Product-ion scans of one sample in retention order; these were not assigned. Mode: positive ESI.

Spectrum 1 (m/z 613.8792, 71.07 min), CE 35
mz,intensity
325.0845,20
369.1083,23
495.2537,23
539.2227,19
553.4853,31
569.2432,22
577.3804,20
581.6818,27
595.4717,100
596.7040,26

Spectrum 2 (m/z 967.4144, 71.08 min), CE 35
mz,intensity
528.9760,14
564.2886,14
567.3693,19
595.6155,24
621.0510,21
658.8873,33
689.4555,26
706.5414,28
805.4158,100
832.4140,54

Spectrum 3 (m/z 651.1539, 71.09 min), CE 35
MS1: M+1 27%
mz,intensity
271.1590,100
433.1633,4
519.0661,61
565.0917,4

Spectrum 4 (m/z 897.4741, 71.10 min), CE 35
mz,intensity
614.3738,5
646.3226,15
717.2414,9
735.3007,100
759.4238,5
861.3739,5

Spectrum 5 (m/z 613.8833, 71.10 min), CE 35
mz,intensity
301.1473,22
309.1764,30
442.2960,34
447.8884,20
495.0866,24
553.4341,67
555.2602,30
569.5941,28
595.2338,100
596.5021,20

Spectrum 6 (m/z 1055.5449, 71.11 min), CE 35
mz,intensity
618.3798,22
689.5084,6
764.3882,88
806.5223,8
875.3350,8
893.3590,100
926.3992,50
980.3860,9

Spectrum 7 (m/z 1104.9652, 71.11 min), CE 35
mz,intensity
667.4166,26
774.0613,34
820.1683,34
820.9945,44
942.4365,100
955.2449,20
973.9534,26
1086.6199,24
1089.6459,44

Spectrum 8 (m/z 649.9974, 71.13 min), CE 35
mz,intensity
271.0471,23
373.1450,36
374.1530,50
437.2906,40
438.2939,17
453.3849,24
519.3519,31
520.3456,100
574.3246,23
631.1254,26

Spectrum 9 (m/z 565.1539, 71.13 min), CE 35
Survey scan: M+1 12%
mz,intensity
271.1049,100
400.3529,7
433.1354,48

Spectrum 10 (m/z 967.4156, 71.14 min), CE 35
mz,intensity
408.6991,16
465.3719,51
495.3323,41
597.2515,22
659.2454,34
791.7235,22
803.6614,22
849.5627,33
866.1766,31
949.5609,100

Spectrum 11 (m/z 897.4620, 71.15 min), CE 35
mz,intensity
614.4362,7
646.4438,17
717.4271,10
735.2570,100
759.3415,5
843.4939,7
861.3331,5
879.4625,5

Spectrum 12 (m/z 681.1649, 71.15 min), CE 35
mz,intensity
286.1417,5
301.0851,100
462.9073,7
505.3150,4
549.1796,49
594.7822,5
662.3832,5

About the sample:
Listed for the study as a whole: Petroselinum crispum, blank sample
Mass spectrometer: LTQ-FT (Thermo Fisher Scientific)
This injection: organism: Petroselinum crispum; cultivar: Paramount; treatment: greenhouse grown
Study: LC-MS analysis of parsley
